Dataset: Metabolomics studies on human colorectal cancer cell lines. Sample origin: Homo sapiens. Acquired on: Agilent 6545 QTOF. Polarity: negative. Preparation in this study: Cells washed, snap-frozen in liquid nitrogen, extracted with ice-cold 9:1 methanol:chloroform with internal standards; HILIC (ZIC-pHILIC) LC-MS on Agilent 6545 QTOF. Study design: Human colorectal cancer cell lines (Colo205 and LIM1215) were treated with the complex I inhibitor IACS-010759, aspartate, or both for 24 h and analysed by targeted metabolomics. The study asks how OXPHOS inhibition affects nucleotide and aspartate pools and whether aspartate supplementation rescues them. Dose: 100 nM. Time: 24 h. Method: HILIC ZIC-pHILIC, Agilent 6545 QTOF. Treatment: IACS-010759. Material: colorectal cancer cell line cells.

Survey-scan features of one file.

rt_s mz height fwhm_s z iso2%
1726 760.767 8.8e3 3 1 -
1726 339.897 8.5e3 3 - -
1726 77.970 8.2e3 5 - -
1726 718.809 8.2e3 4 1 46
1726 796.787 8.1e3 3 1 47
1726 856.753 8.0e3 3 1 -
1726 432.883 8.0e3 4 - -
1726 726.795 8.0e3 5 1 42
1726 744.801 7.8e3 4 1 37
1726 770.794 7.7e3 3 1 41
1726 491.855 7.6e3 4 - -
1726 637.785 7.4e3 3 - -
1726 78.968 7.2e3 6 - -
1726 594.773 7.2e3 4 1 -
1726 380.926 6.9e3 6 - -
1726 318.907 6.7e3 5 - -
1726 516.855 6.3e3 3 - -
1726 734.772 6.1e3 3 1 -
1726 684.822 6.1e3 3 - -
1726 759.769 5.5e3 3 - -
1726 874.764 5.5e3 3 - -
1726 751.785 5.4e3 3 - -
1726 569.837 5.3e3 4 - -
1726 339.919 5.2e3 7 - -
1726 613.838 5.1e3 3 - -
1726 196.920 4.9e3 7 - -
1726 960.727 4.9e3 3 1 -
1726 698.804 4.8e3 4 - -
1726 311.922 4.8e3 8 - -
1726 78.978 4.7e3 6 - -
1726 612.785 4.7e3 3 - -
1726 795.787 4.6e3 3 - -
1726 908.743 4.6e3 4 - -
1726 259.939 4.6e3 6 - -
1726 665.827 4.6e3 5 - -
1726 594.824 4.5e3 3 - -
1726 630.801 4.5e3 3 - -
1726 559.809 4.5e3 3 - -
1726 438.877 4.5e3 3 - -
1726 830.763 4.3e3 3 - -
1726 509.871 4.3e3 4 - -
1726 848.770 4.2e3 4 - -
1726 77.981 4.2e3 5 - -
1726 516.796 3.9e3 4 - -
1726 838.747 3.9e3 3 - -
1726 317.891 3.8e3 3 - -
1726 620.827 3.8e3 4 - -
1726 873.765 3.7e3 3 - -
1726 498.845 3.7e3 3 - -
1726 522.843 3.6e3 4 - -
1726 769.796 3.5e3 3 - -
1726 576.822 3.5e3 3 - -
1726 934.733 3.3e3 3 - -
1726 550.766 3.0e3 3 - -
1726 340.895 3.0e3 4 - -
1726 710.821 2.9e3 3 - -
1726 422.861 2.6e3 5 - -
1726 829.766 2.5e3 3 - -
1727 804.773 9.5e3 4 1 45
1727 233.942 9.5e3 5 - -
1727 882.750 8.5e3 3 1 46
1727 214.914 7.4e3 7 - -
1727 543.848 7.3e3 4 - -
1727 881.752 7.2e3 4 - -
1727 803.775 7.0e3 4 - -
1727 604.813 6.8e3 4 1 -
1727 544.869 6.3e3 5 - -
1727 257.942 6.2e3 5 - -
1727 855.756 6.0e3 3 - -
1727 197.957 6.0e3 20 - -
1727 561.856 5.2e3 4 - -
1727 725.797 5.1e3 4 - -
1727 691.819 5.0e3 5 - -
1727 603.815 4.9e3 3 - -
1727 647.820 4.1e3 4 - -
1727 362.896 4.0e3 4 - -
1727 214.931 4.0e3 3 - -
1727 717.810 4.0e3 3 - -
1727 986.721 4.0e3 3 - -
1727 822.779 3.9e3 3 - -
1727 786.765 3.6e3 3 - -
1727 483.881 3.5e3 12 - -
1727 743.797 3.3e3 5 - -
1727 959.728 3.2e3 3 - -
1727 276.879 3.2e3 4 - -
1727 985.721 2.9e3 3 - -
1728 312.903 1.0e4 5 - -
1728 115.934 7.3e3 5 - -
1728 132.923 6.7e3 5 - -
1728 302.927 6.6e3 11 - -
1728 178.911 6.4e3 5 - -
1728 379.907 4.9e3 15 - -
1728 100.946 4.2e3 5 - -
1728 210.900 4.2e3 6 - -
1728 288.877 3.8e3 3 - -
1728 197.975 3.6e3 11 - -
1728 178.926 3.3e3 3 - -
1728 379.930 3.3e3 45 - -
1728 100.934 9.1e3 5 - -
1728 301.931 3.7e3 13 - -
